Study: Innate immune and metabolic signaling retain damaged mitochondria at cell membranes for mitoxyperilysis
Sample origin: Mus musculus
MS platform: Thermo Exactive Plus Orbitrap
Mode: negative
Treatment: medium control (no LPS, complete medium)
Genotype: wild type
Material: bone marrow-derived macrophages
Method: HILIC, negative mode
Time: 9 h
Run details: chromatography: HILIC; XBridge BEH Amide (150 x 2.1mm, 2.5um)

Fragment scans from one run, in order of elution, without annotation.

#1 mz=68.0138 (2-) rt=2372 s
mz,intensity
50.0030,577
55.8379,10
60.8191,9
65.9981,21
68.0138,999
74.7281,9
75.7568,10
79.5111,9
82.0204,8
83.2188,10

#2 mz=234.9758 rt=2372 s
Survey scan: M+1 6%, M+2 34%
mz,intensity
59.0133,999
61.0175,11
130.9649,11
131.9728,88
175.9626,59

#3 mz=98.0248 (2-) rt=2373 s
mz,intensity
70.0295,12
77.6851,10
79.2429,9
79.5319,9
83.6911,9
98.0247,999
107.3337,9
109.9201,9
113.6106,10
115.8718,12

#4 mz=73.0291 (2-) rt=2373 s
mz,intensity
54.1631,11
57.1878,10
73.0291,999
88.1560,13
89.7765,12

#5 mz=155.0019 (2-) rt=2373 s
mz,intensity
54.5109,173
58.4019,175
59.0133,321
72.1911,203
72.9927,180
80.2967,177
159.0213,183
168.4863,202
172.9582,999
172.9861,175

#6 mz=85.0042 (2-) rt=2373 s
mz,intensity
52.7604,13
57.9928,80
58.1739,12
58.6551,13
82.3468,15
85.0042,999
91.8783,15
95.3461,15

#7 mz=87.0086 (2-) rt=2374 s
mz,intensity
52.0039,93
57.3212,106
63.4268,97
67.4703,106
70.9737,94
79.0977,121
87.0086,999
91.6318,177
91.6341,192
91.8852,122

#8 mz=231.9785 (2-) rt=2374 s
mz,intensity
51.8427,10
59.0133,999
60.9110,10
73.0573,11
80.2321,11
111.1890,12
126.1584,12
143.9930,13
187.9890,77
193.3653,14

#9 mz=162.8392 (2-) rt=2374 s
mz,intensity
51.7466,16
65.1271,19
83.4707,19
94.9464,20
104.2955,19
115.3910,21
119.0502,141
162.8393,999
173.3793,19
173.5144,19

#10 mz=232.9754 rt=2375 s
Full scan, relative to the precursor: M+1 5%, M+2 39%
mz,intensity
59.0133,999
144.9959,13
188.9857,59
214.9144,11

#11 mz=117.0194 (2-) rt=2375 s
mz,intensity
59.0133,26
71.0499,11
73.0292,999
99.0088,89
117.0194,246

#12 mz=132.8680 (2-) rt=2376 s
mz,intensity
59.0133,25
71.0135,310
72.9927,64
75.0084,9
76.9698,8
89.0244,43
115.0038,707
132.8680,999

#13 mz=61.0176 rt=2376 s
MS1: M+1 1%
mz,intensity
60.9881,82
60.9926,45
61.0176,999

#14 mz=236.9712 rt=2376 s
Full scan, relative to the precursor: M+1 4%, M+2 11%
mz,intensity
59.0133,999
133.9682,115
176.9714,12
177.9582,70
194.9816,62

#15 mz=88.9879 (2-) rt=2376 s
mz,intensity
57.1550,42
57.2322,42
58.7691,48
59.0133,999
60.9926,651
63.4731,44
67.2424,45
71.0135,62
80.7676,49
88.9879,460

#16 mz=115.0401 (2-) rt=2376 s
mz,intensity
59.0133,177
69.0341,32
71.0134,179
71.0499,999
73.0403,32
91.6317,21
91.6342,26
97.0295,139
115.0401,442
118.7342,22

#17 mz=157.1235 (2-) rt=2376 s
mz,intensity
59.0132,24
75.0084,29
97.0658,118
112.9223,18
113.0610,16
113.0972,71
128.0653,16
139.0768,106
157.1235,999
179.1137,16

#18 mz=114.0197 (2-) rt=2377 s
mz,intensity
52.0185,98
66.4883,63
72.0087,166
72.9927,309
87.8762,62
90.6461,66
96.0091,999
96.4250,79
114.0196,415
129.3211,80

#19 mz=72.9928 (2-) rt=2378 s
mz,intensity
51.3685,6
57.1962,7
64.7037,6
72.9928,999
77.6548,7
79.6108,8
83.9561,7
85.3226,8

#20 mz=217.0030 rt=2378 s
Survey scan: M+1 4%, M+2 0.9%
mz,intensity
59.0133,999
174.9926,439
217.0034,72

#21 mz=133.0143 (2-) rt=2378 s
mz,intensity
71.0135,421
72.9928,121
76.9698,14
89.0244,65
115.0037,999
133.0144,450

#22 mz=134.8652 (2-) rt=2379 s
mz,intensity
76.9697,6
91.0552,6
91.6334,6
107.0502,5
134.8655,999

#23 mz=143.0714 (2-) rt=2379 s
mz,intensity
57.0340,189
59.0133,335
71.0499,46
73.0291,75
83.0500,170
97.0659,74
99.0814,280
125.0608,315
143.0715,999
150.3849,45

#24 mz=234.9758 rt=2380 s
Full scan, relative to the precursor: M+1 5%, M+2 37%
mz,intensity
59.0133,999
61.0176,11
87.9827,13
130.9651,16
131.9728,88
175.9626,70
207.9527,15

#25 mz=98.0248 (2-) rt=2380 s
mz,intensity
53.9062,9
58.6134,12
64.9443,11
70.0295,11
83.6157,10
89.0994,11
98.0248,999
113.7336,11
114.4967,11

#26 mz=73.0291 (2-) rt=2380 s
mz,intensity
50.2901,10
50.8082,10
61.1919,10
61.5488,11
68.3620,13
70.4539,11
71.2925,10
73.0292,999

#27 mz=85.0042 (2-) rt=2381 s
mz,intensity
50.4380,15
57.9928,94
66.8486,16
69.1929,17
69.2726,18
85.0042,999
91.6332,39

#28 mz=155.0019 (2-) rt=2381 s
mz,intensity
56.5878,200
59.0132,999
106.2536,200
111.0451,334
111.0817,363
112.3504,194
113.0608,222
137.0607,261
152.6913,198
172.9582,917

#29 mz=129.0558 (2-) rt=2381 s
mz,intensity
57.0340,355
59.0133,578
71.0134,41
73.0291,38
83.0501,129
85.0657,297
90.4996,35
91.6330,36
111.0452,213
129.0558,999

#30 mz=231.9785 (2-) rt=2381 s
mz,intensity
59.0133,999
97.7823,14
101.1452,14
118.9906,13
123.3624,13
154.5896,13
162.9257,15
182.8351,16
187.9889,91
224.7847,14

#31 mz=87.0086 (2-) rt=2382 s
mz,intensity
52.1804,135
70.8765,127
75.4502,146
79.1038,121
81.8224,139
83.0882,150
87.0086,999
94.6563,122
95.3089,133
101.7093,140

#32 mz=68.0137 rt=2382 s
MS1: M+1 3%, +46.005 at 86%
mz,intensity
50.0030,641
65.8982,10
65.9981,18
68.0138,999

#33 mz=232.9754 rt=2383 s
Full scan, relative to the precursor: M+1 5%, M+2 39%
mz,intensity
59.0133,999
144.9959,17
188.9858,62
214.9143,12

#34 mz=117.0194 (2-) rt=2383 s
mz,intensity
59.0134,22
71.0499,13
73.0292,999
99.0088,88
117.0194,245

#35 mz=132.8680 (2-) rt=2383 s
mz,intensity
59.0132,22
71.0135,274
72.9927,74
76.9696,10
89.0243,53
91.6333,10
115.0038,659
132.8680,999

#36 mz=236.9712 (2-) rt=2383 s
mz,intensity
59.0133,999
61.0176,11
132.9604,10
133.9684,101
176.9714,10
177.9581,74
194.9818,49

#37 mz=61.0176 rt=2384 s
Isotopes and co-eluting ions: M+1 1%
mz,intensity
60.9881,95
60.9926,39
61.0176,999

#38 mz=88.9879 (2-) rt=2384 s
mz,intensity
59.0133,999
60.9926,602
72.9642,45
83.7003,51
83.7441,50
84.6752,59
85.9413,64
88.9879,382
101.9579,46
108.9503,45

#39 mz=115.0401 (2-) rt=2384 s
mz,intensity
56.6614,23
58.3211,25
59.0133,187
65.1199,25
69.0342,36
71.0134,163
71.0498,999
73.0403,42
97.0295,244
115.0402,533

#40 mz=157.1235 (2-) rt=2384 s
mz,intensity
57.0339,22
59.0132,67
75.0084,76
97.0658,76
112.9225,21
113.0611,16
113.0973,82
130.7030,16
139.0764,106
157.1235,999

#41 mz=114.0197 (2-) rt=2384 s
mz,intensity
52.0186,103
72.0087,81
72.9927,252
86.7456,56
94.4838,54
96.0091,999
103.6111,60
105.1851,56
114.0197,310
128.1138,65

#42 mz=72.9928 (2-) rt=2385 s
mz,intensity
50.1346,7
56.5890,7
58.6618,9
63.9815,7
70.8265,8
72.9928,999
79.9907,9
80.6061,8
88.6506,8
89.5246,8

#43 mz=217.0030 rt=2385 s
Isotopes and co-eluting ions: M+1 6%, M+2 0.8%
mz,intensity
59.0133,999
132.9822,15
174.9927,428
217.0032,94

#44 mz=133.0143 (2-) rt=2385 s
mz,intensity
59.0133,39
71.0135,367
72.9928,100
75.0085,15
76.9697,11
88.9542,11
89.0243,68
115.0038,999
133.0144,426

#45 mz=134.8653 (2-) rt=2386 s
mz,intensity
76.9697,9
91.0554,10
91.6326,8
117.0079,6
134.8655,999
136.8656,5

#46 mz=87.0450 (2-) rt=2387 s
mz,intensity
73.9115,30
79.2639,31
84.3181,45
87.0450,999
95.6270,33
103.6084,36

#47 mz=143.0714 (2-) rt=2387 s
mz,intensity
57.0339,177
59.0134,359
71.0499,60
73.0291,115
83.0500,277
97.0660,71
99.0452,100
99.0815,307
125.0609,276
143.0715,999

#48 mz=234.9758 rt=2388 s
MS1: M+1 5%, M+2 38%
mz,intensity
59.0133,999
61.0176,14
87.9828,13
130.9653,11
131.9728,74
175.9626,65

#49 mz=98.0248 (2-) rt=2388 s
mz,intensity
53.3871,10
55.9037,10
58.0383,9
61.2242,8
70.9184,9
72.1396,9
72.6153,9
76.4827,11
96.1702,10
98.0248,999

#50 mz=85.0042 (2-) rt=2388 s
mz,intensity
56.6132,13
57.9929,72
63.1731,13
77.5128,13
85.0042,999
89.3958,13
89.6923,15
91.1149,15
98.1719,13

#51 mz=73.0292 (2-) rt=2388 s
mz,intensity
53.8679,10
56.8849,8
57.8408,10
61.1272,10
67.4123,11
71.1510,10
73.0292,999
84.4423,10
85.9186,10
88.8670,11

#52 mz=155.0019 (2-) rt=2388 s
mz,intensity
59.0133,953
79.5753,412
95.0501,660
111.0452,581
111.0815,999
139.8920,529
151.5327,424
163.6756,442
167.6855,530
172.9582,726

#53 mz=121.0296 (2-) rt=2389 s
mz,intensity
51.5497,12
60.4248,13
83.8078,12
91.6336,20
93.0347,46
99.9009,14
104.2539,13
118.2143,14
121.0296,999
129.0609,14

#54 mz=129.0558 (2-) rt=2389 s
mz,intensity
57.0340,322
59.0133,619
71.0134,44
73.0291,49
83.0500,148
85.0292,141
85.0656,303
111.0452,430
121.4996,41
129.0558,999

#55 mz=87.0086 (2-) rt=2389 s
mz,intensity
50.0613,97
51.6803,99
62.8498,106
66.8476,115
79.8846,102
87.0086,999
91.6320,201
91.6344,171
98.7017,111
100.0253,105

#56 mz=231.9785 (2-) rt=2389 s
mz,intensity
59.0133,999
60.0167,13
111.1067,11
128.1828,14
148.9643,12
159.0654,14
161.2254,12
179.2080,12
187.9890,56
217.3134,12

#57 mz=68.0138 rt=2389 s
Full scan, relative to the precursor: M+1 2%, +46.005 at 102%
mz,intensity
50.0030,619
51.4456,10
52.2322,11
56.7119,10
64.1977,11
65.9981,17
68.0137,999

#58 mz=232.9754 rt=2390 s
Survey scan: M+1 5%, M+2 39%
mz,intensity
59.0133,999
144.9959,14
188.9858,64
214.9139,11

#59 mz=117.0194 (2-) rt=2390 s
mz,intensity
59.0133,26
71.0498,13
73.0292,999
99.0089,76
117.0194,240

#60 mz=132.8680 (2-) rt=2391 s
mz,intensity
59.0132,27
71.0135,341
72.9927,79
75.0085,8
89.0242,42
91.6324,20
115.0037,779
132.8680,999

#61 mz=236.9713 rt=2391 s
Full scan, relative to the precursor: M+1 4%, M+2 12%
mz,intensity
59.0133,999
133.9683,84
176.9715,10
177.9588,60
194.9816,80

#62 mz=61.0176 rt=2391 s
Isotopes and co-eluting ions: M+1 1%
mz,intensity
60.9881,88
60.9926,40
61.0176,999

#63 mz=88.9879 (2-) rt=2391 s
mz,intensity
51.5675,46
59.0133,999
60.9926,784
61.6559,57
70.3746,48
72.9734,54
80.4161,55
88.9879,283
103.4979,54
109.1400,53

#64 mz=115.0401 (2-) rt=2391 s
mz,intensity
59.0133,193
71.0134,137
71.0498,999
73.0292,27
86.2631,18
86.3582,18
94.9031,18
97.0295,102
115.0402,567
126.2414,24

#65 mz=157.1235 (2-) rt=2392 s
mz,intensity
57.0339,21
59.0133,32
75.0084,62
97.0659,78
112.9225,18
113.0610,60
113.0973,115
122.9094,18
139.0766,60
157.1236,999

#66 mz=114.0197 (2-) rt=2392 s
mz,intensity
52.0186,117
66.4579,59
72.0088,98
72.9928,150
77.2691,64
80.1511,59
85.7030,67
85.9691,61
96.0091,999
114.0197,370

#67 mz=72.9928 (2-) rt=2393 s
mz,intensity
55.8658,8
63.5898,8
66.6291,8
71.0631,8
72.9928,999
75.0207,9
78.6431,8
79.5074,8
83.2271,9
83.4021,8

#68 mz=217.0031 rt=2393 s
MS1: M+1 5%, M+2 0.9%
mz,intensity
59.0133,999
174.9926,461
217.0033,85

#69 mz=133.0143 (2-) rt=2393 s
mz,intensity
59.0133,29
71.0135,379
72.9928,102
76.9698,11
89.0243,58
115.0038,999
133.0144,442

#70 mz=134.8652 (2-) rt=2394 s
mz,intensity
76.9697,19
84.1965,5
91.0553,6
91.6337,8
93.7666,5
94.9806,6
126.0995,5
134.8655,999

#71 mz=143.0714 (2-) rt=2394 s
mz,intensity
57.0340,181
59.0133,309
71.0498,74
73.0291,232
83.0501,182
97.0659,164
99.0452,81
99.0814,280
125.0609,219
143.0715,999

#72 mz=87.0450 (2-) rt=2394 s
mz,intensity
50.3727,35
63.5544,38
72.3554,39
74.3461,39
87.0451,999
90.8555,42
93.8650,41
98.1839,41
100.1596,42
102.0775,46

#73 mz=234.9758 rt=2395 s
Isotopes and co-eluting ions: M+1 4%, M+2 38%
mz,intensity
59.0133,999
87.9828,12
130.9653,17
131.9728,77
175.9626,74

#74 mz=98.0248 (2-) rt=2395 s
mz,intensity
54.9438,8
68.3959,8
70.3870,8
74.1906,9
75.5523,9
78.4703,12
84.1775,9
95.8268,10
98.0248,999

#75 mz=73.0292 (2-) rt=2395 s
mz,intensity
50.6156,9
54.3338,9
55.2965,10
62.1928,11
67.8379,10
70.9791,11
73.0292,999

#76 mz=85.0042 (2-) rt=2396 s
mz,intensity
57.9928,76
62.6055,14
71.2763,15
79.4325,14
85.0042,999
90.6758,17
91.6337,19
95.4820,15
104.5531,16
104.9968,15

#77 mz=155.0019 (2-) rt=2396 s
mz,intensity
59.0132,999
72.9927,243
78.8200,217
111.0814,292
113.0609,255
119.5890,238
132.0413,203
136.9366,203
161.2580,235
172.9579,912

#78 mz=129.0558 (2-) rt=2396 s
mz,intensity
57.0340,323
59.0133,379
71.0133,43
83.0501,86
85.0657,213
111.0453,266
114.8016,44
124.1879,43
129.0558,999
132.0906,41

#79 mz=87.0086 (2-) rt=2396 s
mz,intensity
61.4071,124
63.4905,149
65.1433,128
66.8987,137
81.3456,125
81.8870,131
83.8376,171
87.0086,999
90.1879,134
91.6332,312

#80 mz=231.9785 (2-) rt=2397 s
mz,intensity
59.0133,999
60.0165,16
78.8918,12
84.5440,12
103.7744,12
144.7316,15
177.3452,14
187.9888,88
218.2302,12
239.3483,15

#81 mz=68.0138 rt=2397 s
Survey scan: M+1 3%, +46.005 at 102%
mz,intensity
50.0030,585
56.8940,9
65.9981,34
68.0138,999

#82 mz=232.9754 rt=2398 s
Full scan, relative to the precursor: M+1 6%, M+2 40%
mz,intensity
59.0133,999
144.9959,12
188.9858,63
214.9144,12

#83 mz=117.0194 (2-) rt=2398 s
mz,intensity
59.0133,17
73.0292,999
91.6334,11
99.0088,104
117.0194,263

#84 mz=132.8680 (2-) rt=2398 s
mz,intensity
59.0132,21
71.0135,330
72.9928,69
89.0243,60
91.6336,9
115.0038,683
132.8680,999

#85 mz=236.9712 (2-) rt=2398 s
mz,intensity
59.0133,999
89.9782,14
133.9682,92
177.9582,61
194.9821,75

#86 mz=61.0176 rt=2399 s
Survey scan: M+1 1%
mz,intensity
60.9881,87
60.9926,40
61.0176,999

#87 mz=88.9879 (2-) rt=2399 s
mz,intensity
59.0133,999
59.1581,47
60.9926,580
65.9361,43
71.0135,68
73.3333,48
74.6690,46
88.9878,212
93.5129,43
104.7134,54

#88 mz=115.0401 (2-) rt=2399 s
mz,intensity
59.0133,167
71.0134,175
71.0498,999
75.0084,25
91.6337,28
95.8620,21
97.0294,104
107.3729,25
115.0401,552
120.8184,22

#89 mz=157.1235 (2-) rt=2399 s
mz,intensity
59.0132,51
75.0084,57
97.0659,99
111.0819,19
112.9226,30
113.0608,18
113.0972,53
139.0765,89
145.5332,16
157.1236,999

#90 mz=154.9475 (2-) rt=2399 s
mz,intensity
54.0548,14
59.0133,36
78.3420,15
91.6330,17
128.3784,17
140.6179,15
154.9476,999
157.7646,16
165.5436,17
172.9582,71

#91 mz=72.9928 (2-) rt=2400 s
mz,intensity
54.2541,8
69.7979,8
72.9928,999
78.0228,8
78.9489,7
86.7846,9

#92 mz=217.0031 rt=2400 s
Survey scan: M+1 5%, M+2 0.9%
mz,intensity
59.0133,999
174.9927,458
217.0032,83

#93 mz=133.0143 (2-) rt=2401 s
mz,intensity
59.0133,18
71.0135,418
72.9928,86
75.0085,12
76.9697,34
89.0243,103
115.0038,999
133.0144,449

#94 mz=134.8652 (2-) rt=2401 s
mz,intensity
76.9698,8
91.6319,5
134.8655,999

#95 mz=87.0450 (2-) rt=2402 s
mz,intensity
55.1398,38
55.3066,38
55.7727,35
60.4801,36
62.2825,34
62.7749,41
66.3471,52
69.6573,40
75.0230,44
87.0451,999

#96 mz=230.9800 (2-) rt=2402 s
mz,intensity
59.0133,999
59.5316,14
72.9928,27
97.4258,14
98.1426,18
132.8680,27
181.7805,15
186.9696,17
186.9900,58
226.7200,17

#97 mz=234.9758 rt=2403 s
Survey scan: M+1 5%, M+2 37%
mz,intensity
59.0133,999
61.0176,15
87.9827,12
131.9727,90
175.9626,56

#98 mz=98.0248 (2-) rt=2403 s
mz,intensity
51.2724,8
51.4678,8
53.0298,9
57.6255,9
77.0127,9
87.6021,10
98.0248,999
105.8187,11
114.9876,9
117.7628,10

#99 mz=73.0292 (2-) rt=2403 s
mz,intensity
53.1336,10
55.4026,10
59.4959,10
64.6286,9
65.6050,10
71.0490,11
73.0292,999
89.6243,10

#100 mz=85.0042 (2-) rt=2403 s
mz,intensity
50.0021,13
50.6344,14
52.6957,15
54.0438,14
56.9918,18
57.9928,31
59.5820,14
85.0042,999
91.6329,23
98.0337,15
